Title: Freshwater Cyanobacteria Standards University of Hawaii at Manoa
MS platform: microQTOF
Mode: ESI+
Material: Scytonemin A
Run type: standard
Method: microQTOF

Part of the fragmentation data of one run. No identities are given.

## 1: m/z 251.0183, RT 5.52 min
251.017 [100];
235.994 [78];
237.992 [46];
216.049 [7];
237.000 [7];
215.040 [6];
201.025 [4];
218.043 [3];
217.046 [3];
174.019 [2];
238.994 [2];
203.024 [2]

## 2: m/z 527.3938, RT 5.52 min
527.395 [100];
525.375 [3];
275.114 [2];
179.146 [2];
251.020 [2];
523.603 [2];
485.341 [2];
217.118 [1];
309.207 [1];
441.349 [1];
467.353 [1];
283.255 [1];
524.428 [1];
524.607 [1];
225.118 [1];
253.018 [1];
471.330 [1];
274.167 [1]

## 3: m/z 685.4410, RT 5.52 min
685.442 [100];
683.548 [16];
642.929 [3];
682.493 [3];
681.513 [3];
532.367 [3];
313.199 [2];
555.375 [2];
597.346 [2];
666.431 [2];
679.960 [2];
227.207 [2];
451.085 [2];
411.202 [2];
364.255 [2];
360.033 [2];
497.266 [2];
226.152 [2]

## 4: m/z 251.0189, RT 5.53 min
235.994 [100];
251.018 [82];
237.992 [60];
236.999 [17];
216.047 [11];
215.043 [9];
238.994 [6];
218.044 [3];
203.021 [3];
201.024 [3];
217.042 [2]

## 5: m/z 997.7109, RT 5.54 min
997.708 [100];
993.706 [2];
679.711 [2];
789.858 [2];
995.695 [2];
866.181 [2];
618.833 [1];
751.653 [1];
416.467 [1];
909.662 [1];
251.024 [1];
572.251 [1];
473.284 [1];
689.468 [1];
708.325 [1];
994.698 [1];
610.284 [1];
669.446 [1]

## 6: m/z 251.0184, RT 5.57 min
235.994 [100];
251.017 [77];
237.993 [44];
236.997 [19];
216.050 [13];
215.045 [11];
201.024 [9];
218.044 [7];
217.042 [3];
176.010 [3];
238.996 [2];
208.980 [2];
203.024 [2]

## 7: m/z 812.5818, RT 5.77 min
150.135 [100];
151.133 [19];
607.374 [6];
128.076 [5];
732.034 [4];
812.570 [4];
786.548 [4];
251.021 [4];
273.239 [4];
135.117 [4];
253.008 [4];
313.210 [4];
149.981 [3];
226.766 [3];
534.381 [3];
606.150 [3];
720.969 [3];
323.044 [2]

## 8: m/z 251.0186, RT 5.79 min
251.017 [100];
235.994 [91];
237.992 [63];
216.048 [14];
215.044 [13];
236.998 [9];
201.026 [7];
217.050 [4];
218.045 [4];
238.989 [4];
202.024 [3];
203.026 [2]

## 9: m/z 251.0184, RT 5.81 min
235.993 [100];
251.019 [71];
237.991 [51];
216.048 [19];
236.997 [18];
215.044 [6];
218.038 [5];
201.025 [4];
238.995 [4];
174.013 [2]

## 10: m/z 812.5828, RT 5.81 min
150.133 [100];
151.135 [9];
630.912 [4];
251.008 [3];
751.478 [3];
639.507 [3];
137.117 [3];
147.092 [3];
253.018 [3];
644.482 [3];
150.045 [2];
474.130 [2];
81.112 [2];
615.445 [2];
705.545 [2];
321.237 [2];
396.192 [2];
753.682 [2]

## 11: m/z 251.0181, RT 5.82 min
235.994 [100];
251.018 [80];
237.992 [52];
216.051 [19];
236.995 [19];
215.040 [7];
201.027 [7];
174.013 [4];
238.996 [2];
218.042 [2]

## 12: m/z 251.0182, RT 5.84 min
235.993 [100];
251.017 [94];
237.992 [46];
216.048 [16];
236.997 [11];
215.037 [11];
201.026 [8];
238.987 [3];
217.047 [3];
200.018 [3];
166.054 [2]

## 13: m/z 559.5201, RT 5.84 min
559.521 [100];
557.443 [2];
250.187 [1];
445.968 [1];
556.802 [1];
556.425 [1];
378.876 [1];
429.405 [1];
322.907 [1];
381.723 [1];
403.227 [1];
347.065 [1];
525.401 [1];
467.064 [1];
554.885 [1]

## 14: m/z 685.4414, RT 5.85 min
685.440 [100];
683.517 [2];
682.591 [1];
681.576 [1];
87.979 [1];
571.718 [1];
460.133 [1];
633.396 [1];
581.492 [1];
647.365 [1];
311.329 [1];
682.304 [1];
282.044 [1]

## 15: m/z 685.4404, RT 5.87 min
685.442 [100];
683.526 [5];
637.928 [2];
682.465 [2];
449.353 [2];
303.950 [1];
682.595 [1];
640.942 [1];
411.189 [1];
468.346 [1];
515.382 [1];
525.503 [1];
410.491 [1];
455.196 [1];
307.092 [1];
559.514 [1];
682.975 [1];
435.304 [1]

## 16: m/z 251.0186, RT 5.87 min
235.994 [100];
251.018 [79];
237.993 [56];
216.050 [25];
236.997 [23];
238.994 [8];
215.042 [7];
201.032 [7];
218.045 [4];
203.021 [4];
166.055 [3];
202.029 [3];
174.013 [3];
176.011 [2];
234.996 [2];
184.977 [2];
101.983 [2];
175.023 [2]

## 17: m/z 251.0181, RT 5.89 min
235.995 [100];
251.019 [70];
237.992 [66];
216.052 [17];
236.994 [13];
201.025 [13];
215.039 [11];
203.023 [4];
238.996 [4];
218.039 [3];
165.050 [2]

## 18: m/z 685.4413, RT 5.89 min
685.443 [100];
681.523 [2];
662.881 [2];
682.548 [2];
519.136 [1];
630.848 [1];
640.458 [1];
413.273 [1];
375.286 [1];
565.455 [1];
310.295 [1];
253.008 [1];
640.926 [1];
641.443 [1];
683.480 [1];
647.430 [1];
671.774 [1];
284.221 [1]

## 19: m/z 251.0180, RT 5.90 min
235.994 [100];
251.019 [100];
237.991 [47];
216.047 [15];
236.998 [12];
238.993 [5];
215.041 [5];
201.025 [4];
174.014 [4];
218.047 [3]

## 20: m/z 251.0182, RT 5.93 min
251.019 [100];
235.994 [86];
237.991 [52];
236.997 [12];
216.049 [12];
201.029 [6];
215.038 [5];
218.047 [3];
174.015 [2];
217.043 [2];
202.033 [2]

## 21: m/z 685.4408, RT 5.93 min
685.439 [100];
683.537 [3];
682.523 [3];
481.879 [2];
227.150 [2];
517.482 [2];
311.317 [2];
681.548 [2];
617.407 [1];
637.107 [1];
247.201 [1];
426.241 [1];
576.514 [1];
647.349 [1];
319.229 [1];
624.476 [1];
521.390 [1];
644.384 [1]

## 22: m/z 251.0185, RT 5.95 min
235.994 [100];
251.017 [88];
237.991 [48];
236.995 [14];
216.047 [9];
215.043 [6];
201.023 [5];
238.995 [3];
217.042 [3]

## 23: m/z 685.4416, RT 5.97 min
685.442 [100];
682.551 [5];
683.446 [3];
681.552 [2];
683.555 [2];
275.086 [2];
150.123 [2];
523.984 [2];
574.786 [2];
681.890 [2];
244.124 [1];
520.255 [1];
683.517 [1];
321.157 [1];
650.272 [1];
469.353 [1];
283.212 [1];
298.275 [1]

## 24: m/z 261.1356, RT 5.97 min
261.135 [100];
259.148 [21];
249.854 [5]

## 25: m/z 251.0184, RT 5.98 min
251.019 [100];
235.994 [98];
237.992 [52];
236.998 [16];
216.051 [13];
215.041 [9];
201.024 [8];
218.046 [3];
238.994 [3]

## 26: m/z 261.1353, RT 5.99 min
261.135 [100];
259.682 [5];
260.408 [5]

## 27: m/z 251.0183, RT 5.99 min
235.994 [100];
251.018 [94];
237.990 [59];
236.996 [15];
216.048 [11];
215.041 [9];
238.993 [6];
201.025 [6];
218.042 [3];
174.015 [2];
181.082 [2];
217.039 [2]

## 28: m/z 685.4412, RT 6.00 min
685.444 [100];
683.539 [3];
682.557 [2];
406.202 [2];
148.091 [2];
360.844 [2];
338.204 [2];
365.070 [2];
559.378 [2];
331.033 [1];
284.200 [1];
428.336 [1];
597.346 [1];
254.012 [1];
517.395 [1];
652.305 [1];
603.500 [1];
429.286 [1]

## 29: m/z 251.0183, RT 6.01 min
251.018 [100];
235.994 [88];
237.992 [38];
236.998 [18];
216.048 [13];
201.026 [7];
215.042 [6];
174.013 [4];
217.039 [4];
238.991 [3];
203.025 [3];
218.047 [2];
181.081 [2]

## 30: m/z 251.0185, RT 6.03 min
251.019 [100];
235.994 [91];
237.993 [50];
216.049 [22];
236.999 [14];
201.026 [9];
218.046 [7];
215.040 [6];
238.994 [4];
217.049 [3];
219.038 [3];
181.076 [2];
174.016 [2];
249.159 [2];
202.036 [2]
